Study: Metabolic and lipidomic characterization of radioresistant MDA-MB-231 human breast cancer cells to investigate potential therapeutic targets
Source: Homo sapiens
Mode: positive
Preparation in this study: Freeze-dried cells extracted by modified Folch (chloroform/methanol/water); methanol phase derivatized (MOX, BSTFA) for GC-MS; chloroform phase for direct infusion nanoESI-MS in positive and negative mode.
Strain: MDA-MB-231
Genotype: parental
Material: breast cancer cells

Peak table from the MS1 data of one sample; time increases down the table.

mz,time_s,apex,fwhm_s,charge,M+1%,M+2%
690.6,115,1.8e4,1,-,-,-
625.4,115,1.7e4,2,-,-,-
532.2,115,3.0e4,2,-,-,-
805.1,115,2.8e4,7,-,-,-
772.6,115,2.1e4,1,-,-,-
1033.2,115,2.0e4,5,-,-,-
797.2,115,1.9e4,5,-,-,-
596.0,115,2.1e4,9,-,-,-
825.3,115,2.0e4,3,-,-,-
844.4,115,1.8e4,1,-,-,-
1044.8,115,1.7e4,1,-,-,-
579.0,115,3.5e4,4,-,-,-
609.3,115,2.1e4,1,-,-,-
844.0,115,1.8e4,2,-,-,-
522.6,115,1.8e4,5,-,-,-
718.6,115,2.7e4,3,-,-,-
706.5,115,2.6e4,4,1,59,-
766.4,115,1.9e4,5,-,-,-
769.4,115,1.8e4,2,-,-,-
842.8,115,1.7e4,1,-,-,-
754.6,116,2.2e4,10,-,-,-
812.7,116,2.0e4,6,-,-,-
610.5,116,1.9e4,1,-,-,-
823.9,116,1.9e4,5,-,-,-
987.3,116,1.7e4,4,-,-,-
598.1,116,2.3e4,4,-,-,-
684.3,116,2.0e4,2,-,-,-
1073.4,116,1.9e4,3,-,-,-
585.3,116,3.0e4,5,-,-,-
704.8,116,1.7e4,2,-,-,-
846.9,116,1.6e4,0,-,-,-
612.7,116,1.7e4,5,-,-,-
703.9,116,1.7e4,1,-,-,-
842.6,116,1.9e4,5,-,-,-
1069.9,116,1.8e4,1,-,-,-
1029.3,116,1.8e4,2,-,-,-
984.5,116,1.8e4,5,-,-,-
819.8,116,3.6e4,2,-,-,-
746.5,116,3.4e4,4,-,-,-
608.9,116,2.9e4,7,-,-,-
768.5,116,2.6e4,3,-,-,-
826.2,116,2.3e4,10,-,-,-
585.6,116,2.0e4,3,-,-,-
832.5,116,1.8e4,1,-,-,-
821.4,116,1.7e4,2,-,-,-
720.1,116,3.0e4,1,-,-,-
825.2,116,2.3e4,2,-,-,-
597.0,116,1.9e4,5,-,-,-
1021.0,116,1.7e4,3,-,-,-
986.1,116,1.6e4,1,-,-,-
1037.1,116,2.3e4,3,-,-,-
910.5,116,1.8e4,1,-,-,-
772.9,116,1.7e4,3,1,69,-
591.5,116,1.7e4,7,-,-,-
849.2,116,1.7e4,2,-,-,-
610.5,117,2.3e4,2,-,-,-
1069.6,117,1.9e4,4,-,-,-
834.4,117,1.9e4,3,-,-,-
1034.3,117,1.9e4,2,-,-,-
537.1,117,1.8e4,7,-,-,-
797.3,117,1.7e4,1,-,-,-
831.6,117,2.1e4,1,-,-,-
1072.0,117,1.8e4,1,-,-,-
851.2,117,1.7e4,1,-,-,-
1063.1,117,1.7e4,3,-,-,-
789.6,117,3.1e4,5,-,-,-
782.9,117,2.4e4,2,-,-,-
634.7,117,1.7e4,1,-,-,-
759.7,117,3.3e4,2,-,-,-
532.0,117,2.9e4,1,-,-,-
721.6,117,2.3e4,3,-,-,-
1040.0,117,1.9e4,1,1,76,-
579.7,117,1.8e4,3,-,-,-
1072.8,117,1.7e4,7,-,-,-
611.1,117,2.4e4,1,-,-,-
1156.1,117,2.0e4,4,-,-,-
1060.1,117,1.8e4,3,-,-,-
811.5,117,1.8e4,3,-,-,-
813.0,117,1.7e4,2,-,-,-
895.8,118,3.1e4,5,-,-,-
577.3,118,2.0e4,4,-,-,-
703.2,118,1.8e4,2,-,-,-
840.5,118,1.8e4,2,-,-,-
578.7,118,3.1e4,1,-,-,-
1033.9,118,1.8e4,2,-,-,-
609.5,118,1.8e4,6,-,-,-
768.6,118,2.8e4,2,-,-,-
801.7,118,3.3e4,1,-,-,-
795.7,118,3.0e4,3,-,-,-
703.6,118,2.4e4,5,-,-,-
1130.6,118,1.8e4,1,-,-,-
733.8,118,3.5e4,1,-,-,-
832.3,118,1.9e4,3,-,-,-
667.8,118,1.7e4,2,-,-,-
612.4,118,2.3e4,1,-,-,-
617.1,118,1.7e4,3,-,-,-
617.3,119,1.7e4,1,-,-,-
1041.1,119,1.9e4,4,-,-,-
1071.8,119,1.6e4,1,-,-,-
612.9,119,2.0e4,8,-,-,-
